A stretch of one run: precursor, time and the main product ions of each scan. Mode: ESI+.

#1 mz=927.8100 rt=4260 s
{"productMz": [601.7214, 602.7253, 603.7297, 604.7289, 627.7499, 628.7310, 629.7302, 630.7236, 910.0920, 911.0569],
 "h": [142, 226, 319, 369, 399, 535, 184, 241, 359, 1000]}

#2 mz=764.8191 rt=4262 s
{"productMz": [608.9688, 689.0961, 690.1925, 709.0248, 712.0587, 729.0381, 730.0300, 746.1038, 747.0339, 747.9960],
 "h": [60, 57, 59, 50, 110, 72, 640, 56, 526, 1000]}

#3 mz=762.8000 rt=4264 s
{"productMz": [97.1025, 111.1179, 116.1008, 123.1166, 184.0731, 185.0768, 186.0757, 203.1387, 504.4777, 744.8033],
 "h": [23, 24, 23, 26, 1000, 142, 52, 30, 22, 49]}

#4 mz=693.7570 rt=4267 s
{"productMz": [97.1012, 171.1126, 203.1390, 300.3273, 301.3297, 356.3872, 357.3895, 426.0788, 480.2886, 672.8497],
 "h": [332, 386, 411, 1000, 573, 926, 564, 250, 235, 235]}

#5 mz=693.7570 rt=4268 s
{"productMz": [357.7759, 606.9312, 609.0292, 635.6837, 647.0698, 648.1397, 659.0735, 675.0907, 675.9998, 676.9929],
 "h": [188, 133, 252, 70, 167, 162, 89, 357, 1000, 940]}

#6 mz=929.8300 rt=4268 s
{"productMz": [603.7390, 604.7444, 605.7375, 606.7334, 628.7714, 629.7350, 630.7219, 911.2089, 912.0895, 913.0468],
 "h": [136, 203, 221, 140, 227, 390, 309, 118, 641, 1000]}

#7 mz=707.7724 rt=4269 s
{"productMz": [577.9125, 619.9377, 622.9885, 623.9879, 647.9668, 652.0073, 673.0477, 689.0048, 689.9657, 690.9219],
 "h": [172, 128, 116, 100, 120, 95, 151, 692, 1000, 652]}

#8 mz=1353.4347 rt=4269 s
{"productMz": [727.8584, 747.1135, 751.8708, 766.8681, 767.9958, 768.8334, 769.9773, 792.9163, 793.9417, 1204.2445],
 "h": [110, 1000, 117, 154, 336, 131, 162, 116, 251, 102]}

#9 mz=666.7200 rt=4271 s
{"productMz": [311.2939, 339.3808, 352.3936, 353.3969, 354.4007, 356.3875, 357.3908, 358.3941, 647.7272, 648.7300],
 "h": [128, 156, 201, 345, 79, 703, 1000, 278, 174, 132]}

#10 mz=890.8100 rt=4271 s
{"productMz": [589.7387, 590.7498, 591.7240, 603.7290, 604.7493, 605.7352, 618.7856, 619.7766, 873.1991, 874.0634],
 "h": [319, 988, 1000, 191, 506, 529, 88, 85, 232, 596]}

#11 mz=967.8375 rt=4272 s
{"productMz": [97.1015, 109.1011, 123.1168, 184.0732, 389.3098, 556.7305, 662.4512, 734.8636, 823.8121, 949.9568],
 "h": [514, 933, 700, 556, 408, 396, 414, 386, 378, 1000]}

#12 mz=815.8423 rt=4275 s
{"productMz": [184.1506, 559.7350, 561.7505, 609.9158, 756.0422, 758.1046, 759.9377, 780.0477, 798.0148, 798.9309],
 "h": [259, 52, 76, 54, 61, 87, 297, 143, 1000, 84]}

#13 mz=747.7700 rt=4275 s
{"productMz": [243.2938, 463.7081, 606.7195, 688.0626, 690.0492, 691.8507, 712.0026, 729.0452, 730.0260, 731.0735],
 "h": [58, 35, 198, 37, 55, 48, 97, 146, 1000, 75]}

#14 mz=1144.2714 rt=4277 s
{"productMz": [536.7620, 582.8278, 583.7592, 837.1206, 891.7986, 892.7573, 1082.0999, 1088.3337, 1112.4338, 1126.4049],
 "h": [450, 375, 756, 385, 637, 478, 336, 314, 412, 1000]}

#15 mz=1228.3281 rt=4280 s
{"productMz": [608.9144, 620.8603, 624.7838, 625.7755, 640.0087, 652.8719, 653.8976, 666.7698, 667.7792, 1210.4537],
 "h": [1000, 553, 269, 250, 108, 318, 259, 181, 211, 341]}

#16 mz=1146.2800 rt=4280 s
{"productMz": [538.0410, 538.8818, 552.9363, 580.9922, 595.1016, 608.9286, 914.3585, 1086.4042, 1128.4576, 1137.9225],
 "h": [41, 415, 66, 38, 103, 1000, 39, 82, 190, 60]}

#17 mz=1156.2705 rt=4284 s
{"productMz": [569.7842, 608.9938, 913.7361, 996.0802, 1025.8579, 1082.7440, 1096.4105, 1098.3600, 1124.5851, 1138.4409],
 "h": [406, 291, 286, 351, 466, 295, 971, 337, 599, 1000]}

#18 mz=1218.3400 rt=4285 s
{"productMz": [296.3297, 352.3932, 353.3941, 590.6577, 591.6590, 592.6688, 608.6686, 609.6725, 610.6762],
 "h": [16, 15, 14, 11, 14, 13, 510, 1000, 496]}

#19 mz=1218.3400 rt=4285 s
{"productMz": [591.9703, 608.9059, 609.8738, 610.8386, 611.5824],
 "h": [12, 480, 1000, 511, 25]}

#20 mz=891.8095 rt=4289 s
{"productMz": [106.9066, 253.8905, 296.3291, 429.0887, 579.6279, 706.7681, 730.4929, 828.3412, 846.9172, 873.9623],
 "h": [527, 409, 1000, 417, 642, 421, 429, 516, 436, 787]}

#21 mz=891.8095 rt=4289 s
{"productMz": [577.8341, 592.6992, 593.8498, 603.8668, 604.8594, 619.7610, 837.0663, 874.2314, 875.2557, 876.1049],
 "h": [365, 228, 515, 134, 165, 350, 200, 288, 1000, 222]}

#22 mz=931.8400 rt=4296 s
{"productMz": [603.7753, 604.8049, 605.8510, 606.8687, 630.7919, 631.7939, 632.8060, 913.2030, 914.1809, 915.0875],
 "h": [145, 318, 472, 181, 524, 1000, 561, 148, 688, 757]}

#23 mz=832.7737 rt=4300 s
{"productMz": [184.0731, 264.9759, 295.9530, 405.7885, 424.8125, 564.7416, 576.2215, 666.7712, 670.1961, 814.8677],
 "h": [1000, 98, 116, 109, 105, 116, 100, 95, 103, 477]}

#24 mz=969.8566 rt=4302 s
{"productMz": [668.9006, 870.2867, 910.2701, 912.2268, 914.1648, 924.3361, 934.4131, 951.2969, 952.2939, 953.1986],
 "h": [95, 60, 93, 52, 133, 61, 151, 464, 1000, 217]}

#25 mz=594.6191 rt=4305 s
{"productMz": [548.8193, 549.5443, 576.8648],
 "h": [1000, 62, 22]}

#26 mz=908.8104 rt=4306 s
{"productMz": [600.7892, 624.7744, 625.7135, 626.7444, 627.7503, 628.7211, 651.8286, 652.7505, 892.2325, 893.1401],
 "h": [143, 224, 497, 1000, 247, 189, 104, 275, 216, 141]}

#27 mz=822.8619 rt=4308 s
{"productMz": [523.6005, 549.7175, 551.7812, 577.7371, 758.1155, 770.2103, 788.1315, 804.4662, 805.1442, 806.0496],
 "h": [370, 742, 449, 509, 386, 344, 231, 286, 1000, 312]}

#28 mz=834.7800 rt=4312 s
{"productMz": [539.7793, 549.8574, 566.7886, 567.9036, 577.7798, 595.0380, 779.0227, 816.2129, 817.1334, 818.1644],
 "h": [118, 161, 228, 230, 200, 179, 137, 523, 1000, 367]}

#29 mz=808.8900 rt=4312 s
{"productMz": [106.9110, 143.1059, 154.0979, 302.1901, 355.7993, 365.8233, 433.0936, 436.4802, 612.6467, 752.6094],
 "h": [664, 1000, 692, 690, 831, 713, 676, 684, 646, 908]}

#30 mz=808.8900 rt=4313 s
{"productMz": [535.6775, 563.7756, 749.8281, 752.9537, 753.8871, 760.0980, 773.2015, 774.0691, 791.0643, 792.0325],
 "h": [32, 39, 37, 50, 241, 43, 86, 136, 1000, 97]}

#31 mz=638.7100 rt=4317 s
{"productMz": [620.0289, 621.0135],
 "h": [1000, 89]}

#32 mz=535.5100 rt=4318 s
{"productMz": [141.1221, 155.1900, 169.2199, 499.6502, 517.1015, 517.7147, 518.6909],
 "h": [267, 356, 219, 220, 301, 1000, 315]}

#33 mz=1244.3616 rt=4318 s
{"productMz": [296.3309, 324.3623, 352.3928, 590.6614, 608.6695, 618.6897, 636.7003, 747.1959, 1079.2509, 1090.0153],
 "h": [97, 70, 162, 73, 1000, 64, 913, 31, 29, 35]}

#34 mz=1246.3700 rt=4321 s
{"productMz": [296.3307, 352.3931, 353.3952, 591.6584, 608.6690, 609.6727, 610.6764, 636.7006, 637.7043, 638.7073],
 "h": [19, 36, 28, 19, 474, 940, 467, 452, 1000, 521]}

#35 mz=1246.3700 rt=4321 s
{"productMz": [591.9028, 608.9437, 609.9246, 610.9281, 611.9082, 636.9774, 637.9735, 638.9354, 639.5800],
 "h": [13, 532, 884, 418, 14, 550, 1000, 499, 31]}

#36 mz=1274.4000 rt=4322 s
{"productMz": [324.3616, 325.3650, 352.3940, 619.6959, 620.6984, 636.7012, 637.7050, 638.7081],
 "h": [20, 14, 16, 18, 10, 480, 1000, 482]}

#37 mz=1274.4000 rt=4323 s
{"productMz": [619.9205, 636.9335, 637.9099, 638.8920, 639.9427],
 "h": [12, 597, 1000, 486, 12]}

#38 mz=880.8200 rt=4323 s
{"productMz": [552.7039, 577.7589, 578.7297, 579.7096, 580.7317, 581.7198, 605.7625, 606.7515, 607.7520, 864.0371],
 "h": [190, 198, 657, 1000, 681, 619, 179, 672, 750, 206]}

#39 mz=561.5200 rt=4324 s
{"productMz": [135.1727, 421.7044, 449.8381, 463.7488, 485.7351, 503.4990, 525.7535, 543.0299, 543.8096, 544.7018],
 "h": [116, 55, 56, 45, 37, 89, 40, 111, 1000, 78]}

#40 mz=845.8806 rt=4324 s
{"productMz": [561.8888, 589.8096, 608.9431, 609.8584, 660.7269, 790.0144, 810.0771, 811.1322, 828.0510, 829.1659],
 "h": [73, 88, 166, 797, 100, 110, 155, 83, 1000, 361]}

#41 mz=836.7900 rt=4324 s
{"productMz": [109.1009, 361.3643, 489.7785, 568.6528, 572.6083, 592.1005, 768.2335, 779.8530, 780.6517, 836.7995],
 "h": [273, 119, 114, 118, 121, 116, 130, 116, 191, 1000]}

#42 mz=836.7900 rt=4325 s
{"productMz": [535.7800, 536.8387, 537.8187, 563.8845, 564.7678, 565.7794, 780.9978, 802.1862, 818.9579, 820.0243],
 "h": [217, 171, 181, 151, 145, 134, 446, 165, 1000, 259]}

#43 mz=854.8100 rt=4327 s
{"productMz": [551.6981, 552.7002, 553.7069, 579.7665, 580.7555, 581.7326, 582.5092, 609.7650, 836.1382, 837.1335],
 "h": [208, 689, 659, 232, 844, 1000, 21, 23, 27, 62]}

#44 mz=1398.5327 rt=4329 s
{"productMz": [506.5638, 507.5664, 534.5948, 636.7000, 637.7044, 744.8312, 745.8308, 762.8417, 763.8441],
 "h": [34, 22, 15, 126, 92, 13, 13, 824, 1000]}

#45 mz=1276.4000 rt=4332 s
{"productMz": [324.3615, 325.3652, 353.3926, 636.6998, 637.7040, 638.7072, 639.7105, 640.7143, 806.3336, 1233.4214],
 "h": [12, 18, 13, 157, 686, 1000, 673, 147, 12, 13]}

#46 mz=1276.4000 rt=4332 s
{"productMz": [636.9930, 637.9901, 638.9703, 639.9640, 640.9613],
 "h": [163, 706, 1000, 663, 178]}

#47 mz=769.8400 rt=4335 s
{"productMz": [95.0854, 97.1012, 109.1012, 111.1165, 123.1162, 132.1381, 133.1414, 636.7003, 637.7045, 638.7076],
 "h": [12, 12, 21, 14, 16, 152, 42, 42, 322, 1000]}

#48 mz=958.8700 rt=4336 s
{"productMz": [604.7226, 630.7855, 631.7926, 632.7784, 633.7764, 657.8011, 658.8094, 659.7873, 941.0623, 942.0983],
 "h": [285, 297, 266, 287, 197, 341, 929, 625, 913, 1000]}

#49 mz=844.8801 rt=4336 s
{"productMz": [608.9054, 659.8727, 787.2185, 788.1226, 789.0577, 810.1569, 813.3477, 826.1400, 827.1666, 828.1455],
 "h": [1000, 179, 51, 62, 386, 124, 47, 52, 819, 419]}

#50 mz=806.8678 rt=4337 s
{"productMz": [265.7155, 385.2071, 490.9637, 492.4936, 496.3145, 554.2975, 636.6851, 695.0259, 749.5891, 788.8561],
 "h": [638, 578, 576, 585, 574, 666, 769, 688, 566, 1000]}

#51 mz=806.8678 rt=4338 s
{"productMz": [550.6584, 564.7335, 731.9106, 747.1284, 751.0417, 754.0813, 772.1090, 775.0275, 788.9845, 790.0145],
 "h": [43, 65, 49, 36, 92, 85, 288, 39, 594, 1000]}

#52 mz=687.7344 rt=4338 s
{"productMz": [390.6938, 435.6543, 463.7621, 477.7283, 547.8580, 629.8752, 631.9435, 669.0638, 670.0376, 670.8337],
 "h": [119, 91, 84, 90, 86, 109, 97, 106, 1000, 81]}

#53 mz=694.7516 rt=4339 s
{"productMz": [282.3152, 338.3774, 339.3797, 352.3937, 356.3881, 357.3911, 358.3942, 368.3881, 596.6109, 675.7490],
 "h": [184, 430, 215, 107, 962, 1000, 177, 151, 128, 110]}

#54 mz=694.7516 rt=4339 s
{"productMz": [282.3385, 327.2652, 596.9323, 606.8594, 638.9398, 648.8163, 649.9910, 676.0049, 676.9025, 677.8897],
 "h": [131, 766, 217, 602, 193, 177, 111, 384, 1000, 609]}

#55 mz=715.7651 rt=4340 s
{"productMz": [474.7255, 505.7331, 519.7324, 547.7402, 561.8181, 575.8247, 603.9257, 631.8920, 696.8927, 697.9563],
 "h": [138, 78, 89, 85, 98, 87, 86, 96, 93, 1000]}

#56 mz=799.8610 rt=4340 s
{"productMz": [547.6938, 660.0055, 686.9777, 741.9485, 743.1525, 744.0721, 764.0479, 768.1047, 782.0419, 783.0424],
 "h": [70, 37, 68, 52, 43, 84, 76, 36, 1000, 75]}

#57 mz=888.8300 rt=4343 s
{"productMz": [603.7872, 604.7709, 605.7635, 606.7552, 831.1559, 832.0691, 833.0448, 870.1788, 871.1990, 872.1913],
 "h": [394, 871, 862, 149, 147, 629, 324, 288, 1000, 463]}

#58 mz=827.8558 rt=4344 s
{"productMz": [351.3983, 435.7011, 533.7892, 575.6316, 770.0669, 772.0376, 782.1250, 792.1411, 810.1177, 811.1097],
 "h": [41, 51, 41, 223, 90, 61, 51, 125, 1000, 56]}

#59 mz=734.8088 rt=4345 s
{"productMz": [155.1914, 167.1555, 184.1405, 209.2652, 300.3607, 716.1678, 717.2031, 717.9658, 718.8242],
 "h": [17, 16, 18, 11, 25, 49, 291, 1000, 25]}

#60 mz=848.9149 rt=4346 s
{"productMz": [549.7120, 551.7759, 575.8004, 577.7415, 603.7398, 793.0178, 796.2142, 814.2222, 831.1583, 832.1732],
 "h": [1000, 138, 551, 802, 167, 116, 108, 455, 761, 962]}

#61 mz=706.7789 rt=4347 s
{"productMz": [184.1715, 426.6743, 635.9487, 637.0292, 646.8806, 648.9843, 663.9612, 687.9244, 688.9976, 689.9718],
 "h": [250, 94, 87, 40, 48, 46, 95, 192, 1000, 456]}

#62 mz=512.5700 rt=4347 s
{"productMz": [99.0978, 105.9403, 128.9353, 248.9996, 342.1074, 345.8476, 356.3897, 357.3918, 358.3946, 407.7210],
 "h": [34, 35, 38, 37, 39, 40, 217, 920, 1000, 41]}

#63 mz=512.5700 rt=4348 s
{"productMz": [317.2344, 340.9023, 341.7286, 353.6828, 359.3694, 360.3359, 398.7333, 455.7346, 493.7828, 494.6747],
 "h": [31, 36, 31, 43, 1000, 78, 35, 40, 70, 273]}

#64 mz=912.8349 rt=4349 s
{"productMz": [590.7308, 629.6867, 630.7354, 854.3267, 856.1776, 857.3031, 858.0477, 895.2615, 896.1506, 897.0569],
 "h": [116, 591, 820, 106, 101, 111, 214, 373, 1000, 672]}

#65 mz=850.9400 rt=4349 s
{"productMz": [551.7085, 577.7515, 579.7588, 795.1177, 796.0472, 815.1913, 816.1351, 832.2339, 833.1769, 833.9611],
 "h": [186, 256, 32, 42, 64, 94, 125, 81, 1000, 100]}

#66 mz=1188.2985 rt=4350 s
{"productMz": [128.1059, 296.3316, 324.3621, 352.3924, 552.6071, 580.6387, 608.6693, 618.6958, 636.7010, 706.6655],
 "h": [12, 37, 17, 16, 978, 182, 200, 24, 1000, 10]}

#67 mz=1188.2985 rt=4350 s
{"productMz": [552.8435, 553.9833, 580.8430, 608.9043, 636.9203, 637.8398, 1170.4285],
 "h": [656, 13, 143, 180, 1000, 35, 15]}

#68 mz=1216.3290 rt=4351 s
{"productMz": [296.3305, 324.3614, 352.3933, 562.6229, 580.6384, 590.6599, 608.6691, 636.7004],
 "h": [29, 18, 32, 14, 886, 11, 1000, 917]}

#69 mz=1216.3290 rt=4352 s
{"productMz": [562.8135, 580.8402, 581.8259, 608.8521, 609.8816, 636.9044, 637.8672, 653.8596],
 "h": [14, 748, 27, 1000, 24, 955, 28, 11]}

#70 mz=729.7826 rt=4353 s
{"productMz": [390.4127, 391.4054, 561.7991, 589.8215, 603.8749, 645.8206, 659.8391, 673.9957, 711.1259, 711.9664],
 "h": [109, 128, 112, 107, 109, 147, 116, 129, 191, 1000]}

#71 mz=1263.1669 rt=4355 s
{"productMz": [542.6670, 650.7921, 652.8982, 680.8248, 702.8192, 971.0238, 1147.5767, 1151.6305, 1245.4374, 1246.0629],
 "h": [152, 415, 1000, 431, 151, 211, 221, 152, 762, 194]}

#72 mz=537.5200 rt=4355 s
{"productMz": [99.1151, 155.1832, 281.3314, 282.3549, 406.7380, 407.4927, 504.3492, 518.8793, 520.1346, 521.1318],
 "h": [66, 195, 832, 640, 373, 162, 306, 68, 1000, 76]}

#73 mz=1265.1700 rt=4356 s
{"productMz": [638.7842, 652.7389, 653.7103, 654.6336, 678.7633, 680.8845, 681.8241, 704.8196, 895.7496, 1247.5470],
 "h": [246, 1000, 97, 132, 306, 588, 158, 94, 95, 430]}

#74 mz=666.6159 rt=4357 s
{"productMz": [368.8845, 370.4056, 520.7294, 576.9440, 604.9922, 609.6648, 610.8254, 648.2560, 649.0413, 649.8893],
 "h": [402, 427, 164, 421, 194, 294, 463, 636, 1000, 674]}

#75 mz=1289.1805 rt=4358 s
{"productMz": [588.7124, 652.9199, 681.8165, 730.0629, 1080.6581, 1134.5846, 1232.9373, 1246.6781, 1272.7834, 1283.7561],
 "h": [559, 420, 603, 709, 357, 374, 427, 399, 918, 1000]}

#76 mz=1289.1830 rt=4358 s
{"productMz": [587.8359, 638.9697, 654.0120, 678.9459, 680.8695, 686.9350, 1172.7067, 1229.5264, 1271.5100, 1272.5924],
 "h": [281, 289, 217, 213, 797, 478, 209, 483, 1000, 467]}

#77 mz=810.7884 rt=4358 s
{"productMz": [135.0794, 149.0964, 180.9171, 184.0722, 201.1261, 517.4464, 520.5010, 565.4884, 719.2782, 792.8375],
 "h": [393, 456, 228, 1000, 240, 591, 211, 236, 212, 314]}

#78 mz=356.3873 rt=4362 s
{"productMz": [111.1465, 207.9624, 215.0942, 240.8326, 259.8305, 268.3232, 279.3243, 283.2869, 297.2433, 340.2268],
 "h": [1000, 412, 397, 332, 468, 318, 335, 594, 776, 375]}

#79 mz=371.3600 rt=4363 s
{"productMz": [136.1628, 147.1849, 148.1936, 149.1868, 175.2130, 177.1723, 215.2530, 217.2710, 329.1339, 352.7221],
 "h": [518, 483, 1000, 906, 433, 337, 436, 559, 381, 558]}

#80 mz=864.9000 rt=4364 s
{"productMz": [97.0650, 115.0750, 128.9595, 191.1036, 268.2705, 436.1766, 563.6884, 565.9770, 678.7794, 720.1050],
 "h": [369, 1000, 301, 403, 467, 302, 336, 321, 314, 310]}

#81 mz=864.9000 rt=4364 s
{"productMz": [563.8157, 564.7838, 565.8462, 591.7897, 812.1326, 829.2671, 830.2367, 846.2930, 847.2157, 848.0792],
 "h": [164, 211, 205, 185, 245, 167, 244, 160, 1000, 420]}

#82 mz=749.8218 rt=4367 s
{"productMz": [244.2634, 272.2946, 273.2982, 296.3308, 300.3255, 301.3286, 356.3871, 357.3925, 731.8223, 749.8301],
 "h": [39, 124, 45, 39, 167, 54, 36, 26, 32, 1000]}

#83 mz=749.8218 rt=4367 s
{"productMz": [338.6807, 352.6609, 380.4547, 731.1252, 732.0682, 733.0740],
 "h": [70, 71, 216, 856, 1000, 613]}

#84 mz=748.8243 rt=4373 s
{"productMz": [731.0428, 732.0377],
 "h": [1000, 468]}

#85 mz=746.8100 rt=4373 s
{"productMz": [97.1013, 111.1166, 184.0731, 312.3247, 340.3568, 564.6437, 605.5477, 728.7705, 729.7837, 746.8103],
 "h": [24, 19, 497, 19, 47, 26, 38, 23, 26, 1000]}

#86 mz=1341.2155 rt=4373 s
{"productMz": [638.6620, 639.6604, 640.6702, 666.6907, 736.6365, 737.6390, 738.6425, 764.6670, 792.6949, 1297.7581],
 "h": [74, 100, 55, 89, 548, 765, 512, 1000, 39, 72]}

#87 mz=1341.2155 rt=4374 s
{"productMz": [736.8734, 737.9299, 738.9030, 754.9897, 764.9064, 766.0254, 780.9780, 793.0359, 1323.0515, 1323.7361],
 "h": [505, 791, 562, 51, 1000, 71, 68, 51, 40, 45]}

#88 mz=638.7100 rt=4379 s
{"productMz": [352.6658, 353.6549, 620.0362, 621.0225],
 "h": [69, 90, 1000, 161]}

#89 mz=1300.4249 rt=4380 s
{"productMz": [319.6831, 392.3687, 451.2455, 636.7012, 638.7064, 664.7311, 783.8092, 853.0116, 1268.7773, 1297.3820],
 "h": [55, 52, 52, 947, 120, 1000, 55, 48, 61, 130]}

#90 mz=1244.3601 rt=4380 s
{"productMz": [296.3306, 324.3619, 352.3929, 356.3890, 580.6384, 590.6591, 608.6692, 618.6895, 636.7006, 664.7315],
 "h": [109, 99, 226, 21, 206, 58, 979, 68, 1000, 239]}

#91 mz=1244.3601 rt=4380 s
{"productMz": [580.8502, 590.9619, 608.8790, 609.7601, 636.9240, 637.5890, 638.4781, 664.9701],
 "h": [203, 12, 890, 22, 1000, 46, 11, 269]}

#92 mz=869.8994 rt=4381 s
{"productMz": [782.0945, 810.1141, 812.1278, 814.0846, 824.1091, 828.1510, 834.1095, 851.3667, 852.1666, 853.0764],
 "h": [42, 53, 85, 67, 48, 43, 98, 132, 1000, 54]}

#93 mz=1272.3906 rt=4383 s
{"productMz": [296.3312, 324.3629, 352.3932, 590.6602, 608.6694, 618.6916, 636.7010, 646.7220, 664.7318],
 "h": [17, 17, 58, 16, 925, 13, 767, 18, 1000]}

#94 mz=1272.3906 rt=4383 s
{"productMz": [590.9113, 608.9135, 610.0319, 636.9452, 637.6954, 647.0653, 664.9917, 665.9801],
 "h": [12, 852, 19, 716, 37, 10, 1000, 31]}

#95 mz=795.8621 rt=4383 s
{"productMz": [132.1381, 352.3931, 356.3885, 646.7211, 664.7316],
 "h": [162, 141, 16, 66, 1000]}

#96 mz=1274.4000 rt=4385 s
{"productMz": [352.3933, 608.6693, 609.6732, 610.6770, 636.7006, 637.7050, 638.7075, 664.7313, 665.7356, 666.7393],
 "h": [62, 531, 884, 427, 189, 345, 180, 440, 1000, 524]}

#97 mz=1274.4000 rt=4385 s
{"productMz": [608.9164, 609.8936, 610.8948, 636.9340, 637.9274, 638.9855, 664.9858, 665.9681, 666.9608, 668.1517],
 "h": [466, 782, 365, 168, 309, 141, 520, 1000, 491, 14]}

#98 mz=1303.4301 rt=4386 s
{"productMz": [352.3930, 353.3963, 636.7003, 637.7042, 638.7067, 639.7108, 664.7316, 665.7347, 666.7388, 667.7413],
 "h": [58, 79, 329, 1000, 936, 255, 310, 929, 994, 338]}

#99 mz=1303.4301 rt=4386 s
{"productMz": [619.9033, 620.9612, 636.8998, 637.9117, 638.9083, 639.9176, 664.9432, 665.9617, 666.9524, 667.9565],
 "h": [22, 11, 328, 888, 830, 277, 335, 1000, 957, 334]}

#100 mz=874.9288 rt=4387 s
{"productMz": [519.8221, 575.8412, 638.9589, 801.1107, 822.1515, 839.3407, 840.1769, 856.2656, 857.2081, 858.1671],
 "h": [73, 204, 89, 58, 103, 90, 1000, 141, 481, 345]}

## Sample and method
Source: Homo sapiens
Instrument: LTQ Orbitrap Velos
Preparation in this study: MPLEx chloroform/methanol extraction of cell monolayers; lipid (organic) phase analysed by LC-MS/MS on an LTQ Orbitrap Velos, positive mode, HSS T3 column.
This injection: method: lipidomics LC-MS/MS positive mode, HSS T3 column, LTQ Orbitrap Velos; material: primary human airway epithelial cells; time: 0 h; treatment: icMERS-CoV infection
Data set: Primary human airway epithelial cells lipidome response to an icMERS coronavirus MHAE003
Tags: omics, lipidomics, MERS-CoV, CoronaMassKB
